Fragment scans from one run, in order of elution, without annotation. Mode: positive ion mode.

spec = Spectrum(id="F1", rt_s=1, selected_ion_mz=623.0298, peak_list={267.950: 17, 393.970: 13, 415.972: 16, 455.983: 14, 475.996: 23, 477.990: 45, 540.007: 64, 540.999: 13, 558.016: 26, 623.032: 100})

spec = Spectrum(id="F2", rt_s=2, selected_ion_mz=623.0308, peak_list={393.967: 36, 395.989: 20, 477.985: 38, 540.001: 80, 558.019: 28, 623.030: 100})

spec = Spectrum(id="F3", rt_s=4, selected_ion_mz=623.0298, peak_list={393.968: 24, 415.970: 22, 477.986: 37, 540.005: 100, 558.014: 35, 623.028: 74})

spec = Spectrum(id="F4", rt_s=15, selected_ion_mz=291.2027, peak_list={123.092: 32, 124.099: 7, 161.114: 4, 174.100: 4, 187.134: 11, 191.132: 7, 201.154: 14, 202.162: 6, 217.153: 5, 229.153: 30, 230.161: 22, 231.133: 11, 231.166: 6, 232.143: 5, 233.149: 29, 245.151: 48, 246.154: 8, 247.132: 9, 247.166: 11, 257.153: 55, 258.159: 11, 259.136: 5, 261.150: 100, 262.153: 19, 275.168: 62, 276.171: 9, 291.201: 32})

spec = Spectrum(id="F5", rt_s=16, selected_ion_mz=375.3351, peak_list={83.069: 13, 98.117: 9, 113.079: 7, 115.099: 6, 116.098: 11, 116.132: 36, 117.134: 5, 128.136: 5, 130.111: 6, 138.940: 6, 140.933: 10, 147.144: 5, 158.149: 100, 164.965: 12, 186.188: 9, 196.904: 9, 198.899: 15, 226.088: 6, 256.874: 9})

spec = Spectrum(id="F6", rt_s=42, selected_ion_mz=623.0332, peak_list={415.978: 20, 477.996: 30, 540.005: 95, 541.004: 32, 558.014: 22, 623.028: 100})

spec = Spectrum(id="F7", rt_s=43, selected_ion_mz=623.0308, peak_list={331.950: 16, 353.951: 16, 393.973: 22, 413.973: 21, 415.962: 15, 475.984: 17, 477.996: 40, 540.010: 88, 541.002: 21, 558.020: 21, 623.034: 100})

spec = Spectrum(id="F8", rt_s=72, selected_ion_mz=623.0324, peak_list={125.032: 6, 204.968: 6, 243.941: 6, 269.942: 8, 289.945: 21, 290.936: 6, 292.855: 7, 292.918: 6, 296.932: 6, 307.996: 6, 308.934: 7, 331.952: 14, 344.875: 8, 349.950: 11, 351.969: 8, 353.955: 9, 355.954: 9, 356.746: 6, 365.917: 8, 391.982: 9, 393.974: 13, 395.967: 11, 413.949: 7, 415.973: 9, 455.991: 13, 456.994: 7, 459.002: 8, 467.781: 7, 475.928: 7, 475.997: 20, 477.991: 23, 540.010: 52, 540.192: 6, 541.044: 6, 558.027: 16, 623.031: 100})

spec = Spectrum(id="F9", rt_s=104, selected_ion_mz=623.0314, peak_list={142.948: 6, 191.967: 7, 204.972: 7, 250.940: 6, 267.945: 10, 284.864: 6, 292.989: 9, 329.962: 10, 333.946: 6, 392.803: 8, 393.972: 18, 394.851: 7, 400.858: 8, 402.830: 14, 408.768: 6, 413.974: 11, 415.964: 9, 418.963: 6, 419.924: 9, 435.983: 8, 455.990: 17, 474.008: 8, 477.983: 18, 490.802: 10, 540.005: 59, 541.008: 18, 558.011: 44, 561.175: 7, 623.031: 100})

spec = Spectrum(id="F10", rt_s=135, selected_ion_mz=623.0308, peak_list={157.094: 14, 291.935: 15, 292.930: 12, 296.868: 8, 310.967: 13, 334.922: 10, 351.956: 10, 372.090: 10, 391.962: 9, 393.964: 24, 394.027: 12, 396.973: 8, 413.960: 13, 415.975: 13, 455.988: 17, 457.988: 9, 458.970: 12, 463.782: 11, 474.939: 21, 475.993: 18, 477.997: 33, 478.988: 10, 508.654: 8, 540.009: 95, 541.004: 20, 558.016: 9, 558.112: 10, 559.008: 11, 559.043: 11, 560.022: 8, 623.034: 100})

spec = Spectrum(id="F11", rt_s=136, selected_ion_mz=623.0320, peak_list={229.923: 8, 246.918: 11, 257.065: 8, 287.944: 16, 291.936: 13, 292.927: 8, 294.837: 13, 307.928: 8, 308.950: 8, 310.922: 8, 332.936: 7, 333.943: 7, 351.949: 13, 353.953: 8, 354.945: 8, 374.038: 7, 393.936: 9, 393.973: 10, 398.975: 8, 415.860: 9, 415.953: 9, 430.736: 8, 433.993: 8, 450.787: 7, 450.872: 8, 456.003: 11, 458.984: 11, 475.993: 11, 477.992: 34, 478.994: 8, 479.864: 11, 506.256: 8, 540.003: 95, 541.025: 9, 558.018: 14, 623.033: 100})

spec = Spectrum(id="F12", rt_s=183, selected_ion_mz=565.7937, peak_list={129.102: 9, 144.118: 10, 216.137: 8, 226.115: 8, 231.098: 8, 235.168: 10, 240.096: 10, 244.135: 8, 252.211: 12, 279.096: 20, 291.145: 100, 293.125: 9, 302.145: 8, 314.202: 9, 318.150: 8, 331.187: 9, 348.668: 7, 352.242: 9, 382.150: 8, 387.207: 8, 395.196: 9, 401.145: 8, 449.755: 11, 450.155: 10, 454.246: 9, 455.693: 9, 457.331: 8, 470.161: 8, 471.892: 9, 473.098: 10, 501.214: 8, 519.591: 10, 544.252: 8, 551.328: 9, 559.654: 8, 562.985: 12})

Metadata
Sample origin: Homo sapiens
Acquired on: maXis
Material: sputum
Extract: ethyl acetate and methanol
Method: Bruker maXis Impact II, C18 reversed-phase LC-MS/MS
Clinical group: cystic fibrosis
Data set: Longitudinal CF Sputum Samples
